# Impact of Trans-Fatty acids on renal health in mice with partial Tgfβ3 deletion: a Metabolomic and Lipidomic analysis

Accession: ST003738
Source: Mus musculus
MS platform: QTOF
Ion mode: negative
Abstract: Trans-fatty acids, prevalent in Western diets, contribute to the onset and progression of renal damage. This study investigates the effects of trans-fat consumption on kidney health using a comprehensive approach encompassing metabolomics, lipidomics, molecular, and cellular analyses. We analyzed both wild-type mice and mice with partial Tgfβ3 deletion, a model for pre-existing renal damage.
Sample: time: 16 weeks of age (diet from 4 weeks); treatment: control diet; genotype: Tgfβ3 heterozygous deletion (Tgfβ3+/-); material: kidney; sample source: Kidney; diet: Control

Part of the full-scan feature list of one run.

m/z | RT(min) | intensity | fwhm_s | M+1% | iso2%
325.237 | 1.22 | 9.5e2 | 5 | - | -
516.273 | 1.23 | 1.9e3 | 15 | 32 | -
413.003 | 1.23 | 1.2e3 | 178 | - | -
604.326 | 1.23 | 1.1e3 | 21 | - | -
301.932 | 1.23 | 1.0e3 | 83 | - | -
411.105 | 1.23 | 9.5e2 | 14 | - | -
492.273 | 1.25 | 1.6e3 | 11 | - | -
239.904 | 1.25 | 1.5e3 | 22 | - | -
257.007 | 1.25 | 9.4e2 | 31 | - | -
460.002 | 1.27 | 1.6e3 | 178 | 37 | -
355.987 | 1.27 | 1.5e3 | 145 | - | -
448.976 | 1.27 | 1.2e3 | 51 | - | -
255.944 | 1.27 | 1.0e3 | 8 | - | -
333.206 | 1.27 | 9.2e2 | 21 | - | -
339.988 | 1.28 | 1.9e3 | 176 | - | -
494.288 | 1.28 | 1.3e3 | 14 | - | -
117.931 | 1.28 | 9.3e2 | 26 | - | -
328.957 | 1.30 | 2.8e3 | 168 | 35 | -
429.048 | 1.30 | 2.4e3 | 96 | 35 | -
413.254 | 1.30 | 1.0e3 | 9 | - | -
267.197 | 1.32 | 2.9e3 | 8 | - | -
359.223 | 1.32 | 1.7e3 | 13 | - | -
477.067 | 1.32 | 1.2e3 | 97 | 50 | -
194.923 | 1.32 | 1.1e3 | 71 | - | -
206.988 | 1.33 | 3.4e3 | 48 | - | -
236.951 | 1.33 | 1.0e3 | 60 | - | -
138.945 | 1.33 | 1.0e3 | 91 | - | -
279.196 | 1.33 | 9.4e2 | 7 | - | -
285.040 | 1.33 | 9.2e2 | 121 | - | -
229.011 | 1.35 | 1.8e3 | 55 | - | -
449.972 | 1.35 | 1.5e3 | 130 | - | -
468.182 | 1.35 | 1.1e3 | 6 | - | -
415.270 | 1.37 | 2.9e3 | 14 | 29 | -
352.859 | 1.37 | 1.6e3 | 36 | - | -
129.880 | 1.37 | 9.4e2 | 97 | - | -
404.049 | 1.37 | 9.3e2 | 34 | - | -
430.006 | 1.38 | 1.8e3 | 175 | - | -
219.968 | 1.38 | 1.8e3 | 179 | - | -
385.223 | 1.38 | 1.7e3 | 5 | - | -
180.900 | 1.38 | 1.5e3 | 65 | - | -
281.968 | 1.38 | 1.0e3 | 70 | - | -
254.937 | 1.42 | 2.8e3 | 165 | - | -
146.956 | 1.42 | 1.5e3 | 36 | - | -
333.136 | 1.43 | 2.9e3 | 5 | - | -
211.001 | 1.43 | 1.3e3 | 53 | - | -
225.917 | 1.43 | 1.3e3 | 45 | - | -
235.943 | 1.45 | 3.4e3 | 880 | - | -
337.238 | 1.45 | 1.5e3 | 16 | - | -
256.934 | 1.48 | 1.2e3 | 119 | - | -
417.286 | 1.50 | 1.4e3 | 14 | - | -
256.953 | 1.50 | 1.3e3 | 42 | - | -
279.233 | 1.52 | 1.1e3 | 7 | - | -
303.234 | 1.52 | 1.0e3 | 5 | - | -
235.925 | 1.53 | 1.6e3 | 69 | - | -
241.072 | 1.53 | 9.1e2 | 5 | - | -
151.893 | 1.55 | 1.1e3 | 23 | - | -
352.855 | 1.57 | 1.3e3 | 7 | - | -
323.169 | 1.62 | 1.6e3 | 20 | - | -
341.210 | 1.62 | 1.0e3 | 7 | - | -
485.140 | 1.63 | 2.2e3 | 13 | 44 | -
317.213 | 1.63 | 1.7e3 | 9 | - | -
664.066 | 1.63 | 1.4e3 | 14 | 45 | -
377.162 | 1.63 | 1.2e3 | 6 | - | -
255.233 | 1.65 | 2.9e3 | 7 | 23 | -
440.151 | 1.65 | 2.7e3 | 6 | 27 | -
492.354 | 1.65 | 1.8e3 | 6 | - | -
181.064 | 1.65 | 1.8e3 | 15 | - | -
277.217 | 1.65 | 1.7e3 | 6 | - | -
363.216 | 1.65 | 1.6e3 | 6 | - | -
352.860 | 1.65 | 1.3e3 | 35 | - | -
411.198 | 1.65 | 1.3e3 | 6 | - | -
385.198 | 1.65 | 1.0e3 | 7 | - | -
391.286 | 1.67 | 1.8e3 | 5 | - | -
395.153 | 1.67 | 1.1e3 | 6 | - | -
221.155 | 1.68 | 1.5e3 | 7 | - | -
250.145 | 1.70 | 1.2e3 | 8 | - | -
277.185 | 1.72 | 3.4e3 | 7 | 16 | -
248.081 | 1.77 | 2.2e3 | 45 | - | -
300.049 | 1.77 | 1.3e3 | 67 | - | -
184.003 | 1.77 | 1.2e3 | 49 | - | -
128.975 | 1.77 | 1.0e3 | 67 | - | -
343.228 | 1.78 | 2.5e3 | 17 | - | -
379.157 | 1.80 | 2.5e3 | 8 | - | -
102.933 | 1.80 | 1.4e3 | 102 | - | -
573.331 | 1.80 | 1.3e3 | 6 | - | -
396.147 | 1.80 | 8.9e2 | 5 | - | -
529.305 | 1.82 | 2.0e3 | 6 | - | -
523.989 | 1.82 | 9.1e2 | 173 | - | -
197.028 | 1.83 | 1.7e3 | 12 | - | -
303.030 | 1.87 | 1.8e3 | 102 | - | -
147.965 | 1.88 | 2.3e3 | 207 | - | -
442.166 | 1.88 | 1.8e3 | 12 | - | -
281.250 | 1.88 | 1.6e3 | 8 | - | -
365.231 | 1.88 | 1.0e3 | 13 | - | -
129.976 | 1.90 | 1.3e3 | 100 | - | -
166.920 | 1.92 | 1.1e3 | 28 | - | -
292.983 | 1.92 | 1.1e3 | 39 | - | -
330.954 | 1.95 | 1.3e3 | 165 | - | -
321.244 | 1.95 | 1.1e3 | 9 | - | -
498.262 | 1.95 | 9.4e2 | 5 | - | -
374.955 | 1.97 | 1.7e3 | 169 | - | -
346.056 | 1.98 | 1.7e3 | 92 | - | -
164.929 | 1.98 | 1.5e3 | 228 | - | -
90.905 | 1.98 | 1.3e3 | 112 | - | -
361.167 | 1.98 | 1.2e3 | 6 | - | -
421.227 | 2.03 | 2.8e3 | 7 | 27 | -
317.213 | 2.03 | 1.2e3 | 7 | - | -
376.951 | 2.03 | 9.8e2 | 136 | - | -
291.200 | 2.05 | 2.9e3 | 9 | - | -
983.992 | 2.05 | 1.6e3 | 205 | - | -
151.896 | 2.05 | 1.5e3 | 92 | - | -
243.028 | 2.08 | 1.3e3 | 68 | - | -
386.237 | 2.08 | 9.5e2 | 5 | - | -
657.371 | 2.08 | 9.3e2 | 5 | - | -
555.273 | 2.10 | 3.0e3 | 9 | 30 | -
531.274 | 2.12 | 2.1e3 | 10 | 30 | -
410.237 | 2.12 | 1.2e3 | 6 | - | -
393.172 | 2.13 | 3.6e3 | 7 | 21 | -
183.012 | 2.13 | 3.1e3 | 10 | - | -
180.900 | 2.13 | 1.3e3 | 45 | - | -
343.228 | 2.13 | 1.2e3 | 7 | - | -
120.939 | 2.13 | 9.5e2 | 56 | - | -
410.162 | 2.13 | 9.1e2 | 13 | - | -
538.315 | 2.17 | 2.6e3 | 12 | 32 | -
262.914 | 2.17 | 9.6e2 | 28 | - | -
279.234 | 2.18 | 1.8e3 | 22 | - | -
477.282 | 2.18 | 1.7e3 | 6 | - | -
218.869 | 2.22 | 9.2e2 | 55 | - | -
656.318 | 2.25 | 1.1e3 | 10 | - | -
529.312 | 2.25 | 9.5e2 | 26 | - | -
628.326 | 2.25 | 9.0e2 | 12 | - | -
362.238 | 2.28 | 3.1e3 | 7 | 19 | -
698.388 | 2.28 | 1.4e3 | 8 | 47 | -
768.428 | 2.28 | 8.9e2 | 20 | - | -
352.860 | 2.30 | 1.1e3 | 8 | - | -
624.202 | 2.32 | 2.0e3 | 7 | 40 | -
669.201 | 2.32 | 1.6e3 | 7 | 36 | -
622.250 | 2.32 | 1.4e3 | 7 | - | -
623.197 | 2.32 | 1.2e3 | 7 | - | -
654.235 | 2.32 | 1.1e3 | 7 | - | -
660.253 | 2.32 | 9.6e2 | 11 | - | -
614.249 | 2.33 | 9.1e2 | 8 | - | -
600.202 | 2.35 | 1.8e3 | 8 | 36 | -
520.387 | 2.35 | 1.6e3 | 6 | - | -
196.038 | 2.35 | 1.3e3 | 7 | - | -
645.202 | 2.37 | 1.7e3 | 7 | 35 | -
283.264 | 2.37 | 1.6e3 | 9 | - | -
304.237 | 2.37 | 1.2e3 | 7 | - | -
598.252 | 2.37 | 1.1e3 | 8 | - | -
631.226 | 2.37 | 1.0e3 | 5 | - | -
590.248 | 2.37 | 1.0e3 | 7 | - | -
599.196 | 2.37 | 9.0e2 | 7 | - | -
154.991 | 2.38 | 9.7e2 | 15 | - | -
571.288 | 2.38 | 9.0e2 | 12 | - | -
544.268 | 2.40 | 2.9e3 | 25 | 40 | -
694.393 | 2.40 | 2.3e3 | 15 | 36 | -
552.310 | 2.40 | 2.1e3 | 11 | 41 | -
681.381 | 2.41 | 1.1e3 | 14 | - | -
680.319 | 2.41 | 9.5e2 | 20 | - | -
305.216 | 2.43 | 1.7e3 | 9 | - | -
632.321 | 2.43 | 1.2e3 | 13 | - | -
528.309 | 2.45 | 2.9e3 | 12 | - | -
597.305 | 2.45 | 9.2e2 | 8 | - | -
281.965 | 2.45 | 9.0e2 | 18 | - | -
712.404 | 2.46 | 3.0e3 | 20 | 33 | -
680.378 | 2.46 | 2.9e3 | 17 | - | -
259.022 | 2.46 | 1.4e3 | 94 | - | -
472.177 | 2.51 | 3.4e3 | 7 | 35 | 13
462.148 | 2.51 | 1.6e3 | 6 | - | -
726.419 | 2.51 | 1.4e3 | 21 | - | -
469.284 | 2.53 | 2.9e3 | 8 | - | -
407.187 | 2.56 | 2.3e3 | 7 | - | -
536.299 | 2.56 | 9.3e2 | 7 | - | -
150.981 | 2.56 | 9.0e2 | 73 | - | -
794.445 | 2.56 | 8.9e2 | 32 | - | -
513.309 | 2.58 | 1.4e3 | 9 | - | -
388.253 | 2.58 | 1.2e3 | 7 | - | -
271.228 | 2.58 | 9.8e2 | 10 | - | -
720.409 | 2.60 | 2.6e3 | 20 | 49 | -
459.005 | 2.60 | 2.4e3 | 175 | - | -
152.901 | 2.60 | 1.2e3 | 82 | - | -
509.289 | 2.61 | 3.7e3 | 11 | 27 | -
596.356 | 2.61 | 1.6e3 | 14 | - | -
550.315 | 2.63 | 1.6e3 | 6 | - | -
608.039 | 2.63 | 1.3e3 | 108 | - | -
642.363 | 2.63 | 1.2e3 | 9 | - | -
542.248 | 2.63 | 1.1e3 | 6 | - | -
724.368 | 2.63 | 1.0e3 | 11 | - | -
550.251 | 2.63 | 9.6e2 | 8 | - | -
196.038 | 2.63 | 9.4e2 | 7 | - | -
552.203 | 2.65 | 1.4e3 | 9 | 40 | -
597.201 | 2.65 | 1.2e3 | 7 | - | -
608.354 | 2.66 | 1.9e3 | 5 | - | -
614.346 | 2.68 | 2.1e3 | 11 | 42 | -
417.215 | 2.68 | 1.8e3 | 19 | - | -
706.393 | 2.68 | 1.3e3 | 22 | 39 | -
524.336 | 2.68 | 8.9e2 | 11 | - | -
443.224 | 2.70 | 1.2e3 | 16 | - | -
640.380 | 2.71 | 1.5e3 | 19 | - | -
502.293 | 2.73 | 2.0e3 | 9 | 29 | -
671.277 | 2.73 | 1.5e3 | 10 | - | -
1035.661 | 2.73 | 1.1e3 | 7 | 67 | -
311.962 | 2.73 | 9.3e2 | 78 | - | -
714.414 | 2.73 | 9.2e2 | 22 | - | -
685.254 | 2.75 | 2.3e3 | 12 | 47 | -
606.323 | 2.75 | 1.6e3 | 9 | - | -
607.041 | 2.75 | 1.6e3 | 157 | - | -
295.992 | 2.75 | 1.5e3 | 76 | - | -
670.288 | 2.75 | 1.2e3 | 12 | - | -
754.446 | 2.75 | 1.2e3 | 35 | - | -
433.965 | 2.75 | 1.2e3 | 161 | - | -
530.304 | 2.75 | 1.1e3 | 6 | - | -
281.969 | 2.75 | 9.1e2 | 52 | - | -
660.287 | 2.75 | 9.0e2 | 11 | - | -
356.030 | 2.76 | 2.2e3 | 152 | - | -
640.256 | 2.76 | 1.4e3 | 15 | - | -
634.334 | 2.76 | 1.1e3 | 8 | - | -
567.350 | 2.78 | 3.4e3 | 11 | 30 | -
684.407 | 2.78 | 1.8e3 | 14 | 45 | -
676.307 | 2.78 | 1.7e3 | 12 | - | -
352.860 | 2.78 | 1.1e3 | 21 | - | -
648.352 | 2.78 | 8.9e2 | 25 | - | -
636.353 | 2.81 | 1.0e3 | 14 | - | -
340.985 | 2.81 | 9.2e2 | 153 | - | -
460.284 | 2.83 | 3.0e3 | 8 | 28 | -
606.040 | 2.83 | 3.0e3 | 507 | - | -
752.435 | 2.85 | 2.2e3 | 22 | - | -
734.422 | 2.85 | 1.4e3 | 25 | 60 | 50
932.549 | 2.85 | 9.3e2 | 114 | - | -
401.975 | 2.86 | 9.2e2 | 103 | - | -
469.239 | 2.88 | 3.7e3 | 7 | 28 | -
399.275 | 2.88 | 1.4e3 | 6 | - | -
118.940 | 2.88 | 9.1e2 | 71 | - | -
443.240 | 2.90 | 2.4e3 | 7 | - | -
620.357 | 2.90 | 2.3e3 | 16 | 47 | -
578.310 | 2.90 | 1.5e3 | 16 | 41 | -
562.315 | 2.90 | 1.2e3 | 9 | - | -
753.438 | 2.90 | 9.1e2 | 23 | - | -
592.322 | 2.91 | 3.3e3 | 13 | - | -
512.164 | 2.91 | 1.2e3 | 17 | - | -
423.276 | 2.91 | 9.9e2 | 5 | - | -
523.196 | 2.91 | 9.3e2 | 15 | - | -
255.943 | 2.93 | 9.1e2 | 26 | - | -
650.368 | 2.95 | 3.0e3 | 13 | 34 | -
528.309 | 2.95 | 2.1e3 | 9 | - | -
221.972 | 2.95 | 9.0e2 | 16 | - | -
576.331 | 2.96 | 2.7e3 | 9 | 31 | -
682.393 | 2.96 | 2.3e3 | 14 | 34 | -
578.218 | 2.96 | 2.1e3 | 7 | - | -
578.342 | 2.96 | 1.5e3 | 14 | - | -
623.216 | 2.96 | 1.5e3 | 7 | - | -
576.267 | 2.96 | 1.3e3 | 7 | - | -
593.326 | 2.96 | 1.2e3 | 12 | - | -
696.409 | 2.98 | 2.5e3 | 16 | 50 | -
271.228 | 2.98 | 2.4e3 | 15 | - | -
680.380 | 2.98 | 1.8e3 | 20 | 45 | -
614.268 | 2.98 | 1.1e3 | 6 | - | -
568.264 | 2.98 | 9.3e2 | 9 | - | -
363.177 | 3.00 | 2.4e3 | 8 | - | -
566.183 | 3.00 | 1.5e3 | 19 | 51 | -
534.021 | 3.00 | 1.5e3 | 173 | - | -
389.177 | 3.00 | 1.1e3 | 9 | - | -
361.181 | 3.00 | 9.7e2 | 10 | - | -
337.178 | 3.00 | 9.2e2 | 6 | - | -
634.371 | 3.01 | 2.5e3 | 22 | 43 | -
391.224 | 3.01 | 2.2e3 | 12 | - | -
546.192 | 3.01 | 1.6e3 | 9 | - | -
373.132 | 3.01 | 1.1e3 | 5 | - | -
698.424 | 3.03 | 3.0e3 | 27 | 40 | -
676.382 | 3.03 | 1.8e3 | 22 | - | -
639.395 | 3.03 | 1.5e3 | 7 | - | -
230.956 | 3.05 | 1.0e3 | 130 | - | -
478.135 | 3.06 | 1.6e3 | 7 | - | -
470.243 | 3.06 | 1.2e3 | 5 | - | -
417.239 | 3.06 | 9.8e2 | 41 | - | -
292.983 | 3.06 | 9.8e2 | 45 | - | -
522.192 | 3.08 | 2.3e3 | 9 | - | -
480.133 | 3.08 | 9.9e2 | 16 | - | -
506.325 | 3.10 | 3.4e3 | 14 | 28 | -
441.251 | 3.10 | 9.8e2 | 60 | - | -
184.950 | 3.11 | 2.1e3 | 212 | - | -
152.900 | 3.11 | 1.2e3 | 53 | - | -
930.533 | 3.11 | 9.8e2 | 96 | - | -
150.914 | 3.11 | 9.2e2 | 19 | - | -
592.360 | 3.13 | 1.4e3 | 16 | 45 | -
409.236 | 3.13 | 1.4e3 | 33 | - | -
634.334 | 3.13 | 1.3e3 | 16 | - | -
534.321 | 3.15 | 1.1e3 | 6 | - | -
154.991 | 3.15 | 9.9e2 | 10 | - | -
528.310 | 3.16 | 2.9e3 | 9 | 38 | -
622.371 | 3.16 | 1.8e3 | 11 | - | -
235.925 | 3.16 | 1.4e3 | 85 | - | -
712.436 | 3.16 | 1.2e3 | 21 | - | -
680.405 | 3.16 | 1.1e3 | 14 | - | -
352.864 | 3.18 | 1.1e3 | 16 | - | -
608.321 | 3.18 | 1.1e3 | 8 | - | -
256.935 | 3.18 | 9.1e2 | 28 | - | -
690.398 | 3.20 | 2.7e3 | 27 | 38 | -
604.327 | 3.20 | 1.6e3 | 15 | - | -
466.295 | 3.20 | 1.4e3 | 10 | - | -
504.271 | 3.20 | 1.2e3 | 8 | - | -
423.252 | 3.21 | 2.8e3 | 16 | - | -
678.397 | 3.21 | 1.1e3 | 30 | - | -
464.163 | 3.23 | 2.5e3 | 8 | 27 | 38
445.239 | 3.23 | 2.3e3 | 9 | - | -
706.427 | 3.23 | 2.2e3 | 31 | 48 | -
497.272 | 3.23 | 1.9e3 | 35 | - | -
582.378 | 3.23 | 1.4e3 | 11 | - | -
550.351 | 3.23 | 9.4e2 | 12 | - | -
785.411 | 3.23 | 9.3e2 | 19 | - | -
419.240 | 3.25 | 1.8e3 | 8 | - | -
760.438 | 3.25 | 1.3e3 | 17 | 47 | 52
438.297 | 3.26 | 2.5e3 | 11 | 25 | -
692.411 | 3.26 | 1.9e3 | 21 | 43 | -
624.387 | 3.26 | 1.0e3 | 15 | - | -
710.389 | 3.28 | 1.2e3 | 9 | - | -
702.397 | 3.28 | 9.7e2 | 43 | - | -
632.357 | 3.28 | 9.5e2 | 33 | - | -
365.236 | 3.30 | 2.4e3 | 8 | - | -
722.424 | 3.30 | 1.5e3 | 40 | 43 | -
738.419 | 3.30 | 1.1e3 | 16 | - | -
259.022 | 3.31 | 1.1e3 | 120 | - | -
237.020 | 3.31 | 9.3e2 | 149 | - | -
618.341 | 3.33 | 2.2e3 | 16 | 42 | -
604.359 | 3.33 | 1.7e3 | 18 | 37 | -
656.412 | 3.33 | 1.5e3 | 12 | 44 | -
602.346 | 3.33 | 1.4e3 | 28 | - | -
715.367 | 3.35 | 2.1e3 | 10 | 55 | -
554.346 | 3.35 | 1.6e3 | 18 | - | -
711.416 | 3.36 | 1.2e3 | 10 | 69 | -
415.192 | 3.40 | 3.4e3 | 10 | - | -
399.148 | 3.40 | 3.1e3 | 9 | 16 | 23
363.193 | 3.40 | 2.5e3 | 9 | 27 | -
387.197 | 3.40 | 2.4e3 | 8 | - | -
592.201 | 3.40 | 2.2e3 | 10 | 51 | -
432.279 | 3.40 | 2.1e3 | 9 | 25 | -
382.146 | 3.40 | 1.4e3 | 9 | - | -
375.213 | 3.40 | 1.2e3 | 5 | - | -
608.357 | 3.40 | 1.2e3 | 17 | - | -
225.005 | 3.40 | 9.6e2 | 86 | - | -
440.152 | 3.40 | 9.6e2 | 9 | - | -
518.183 | 3.40 | 9.2e2 | 10 | - | -
355.157 | 3.40 | 9.0e2 | 11 | - | -
435.217 | 3.40 | 8.9e2 | 11 | - | -
430.166 | 3.41 | 3.6e3 | 9 | 30 | -
444.146 | 3.41 | 2.8e3 | 9 | 31 | -
401.212 | 3.41 | 1.6e3 | 6 | - | -
383.176 | 3.41 | 1.6e3 | 9 | - | -
562.316 | 3.41 | 1.3e3 | 15 | - | -
297.244 | 3.41 | 1.2e3 | 21 | - | -
420.137 | 3.41 | 1.2e3 | 7 | - | -
458.197 | 3.41 | 1.1e3 | 15 | - | -
434.116 | 3.41 | 1.0e3 | 7 | - | -
389.118 | 3.41 | 1.0e3 | 9 | - | -
697.359 | 3.41 | 9.9e2 | 9 | - | -
660.387 | 3.41 | 9.0e2 | 60 | - | -
321.207 | 3.43 | 2.0e3 | 10 | - | -
361.198 | 3.43 | 1.2e3 | 9 | - | -
479.191 | 3.43 | 1.1e3 | 7 | - | -
546.320 | 3.43 | 9.7e2 | 10 | - | -
464.163 | 3.45 | 2.3e3 | 8 | 46 | 41
475.195 | 3.45 | 1.4e3 | 7 | - | -
704.412 | 3.45 | 1.4e3 | 39 | - | -
454.134 | 3.45 | 1.2e3 | 6 | - | -
416.150 | 3.45 | 1.0e3 | 11 | - | -
635.376 | 3.46 | 1.1e3 | 13 | - | -
594.373 | 3.46 | 1.1e3 | 9 | - | -
640.381 | 3.48 | 1.4e3 | 10 | - | -
467.334 | 3.48 | 1.1e3 | 15 | - | -
708.411 | 3.48 | 1.1e3 | 55 | - | -
522.284 | 3.50 | 2.4e3 | 33 | - | -
409.262 | 3.50 | 1.4e3 | 10 | - | -
648.387 | 3.50 | 1.3e3 | 26 | - | -
592.362 | 3.51 | 2.4e3 | 13 | 39 | -
198.966 | 3.51 | 2.2e3 | 211 | - | -
466.330 | 3.53 | 3.1e3 | 16 | - | -
90.998 | 3.55 | 1.9e3 | 57 | - | -
606.376 | 3.56 | 1.9e3 | 18 | 44 | -
576.331 | 3.56 | 1.1e3 | 21 | - | -
530.287 | 3.56 | 1.1e3 | 10 | - | -
739.457 | 3.56 | 1.0e3 | 17 | - | -
668.413 | 3.60 | 2.6e3 | 15 | 36 | -
636.386 | 3.61 | 2.1e3 | 36 | - | -
628.369 | 3.61 | 1.6e3 | 35 | - | -
464.312 | 3.61 | 1.4e3 | 11 | - | -
146.956 | 3.61 | 1.2e3 | 10 | - | -
650.374 | 3.61 | 1.2e3 | 12 | - | -
738.454 | 3.63 | 1.9e3 | 20 | - | -
473.309 | 3.63 | 1.1e3 | 15 | - | -
806.216 | 3.65 | 3.3e3 | 17 | 64 | 24
568.196 | 3.65 | 3.0e3 | 8 | 35 | -
482.148 | 3.65 | 3.0e3 | 7 | - | -
180.917 | 3.65 | 1.2e3 | 96 | - | -
281.967 | 3.65 | 9.6e2 | 7 | - | -
401.291 | 3.66 | 3.3e3 | 8 | 27 | -
498.212 | 3.66 | 2.2e3 | 7 | 30 | -
564.207 | 3.66 | 1.5e3 | 6 | 41 | -
550.191 | 3.66 | 1.5e3 | 10 | - | -
427.179 | 3.66 | 1.1e3 | 7 | - | -
419.252 | 3.66 | 9.6e2 | 21 | - | -
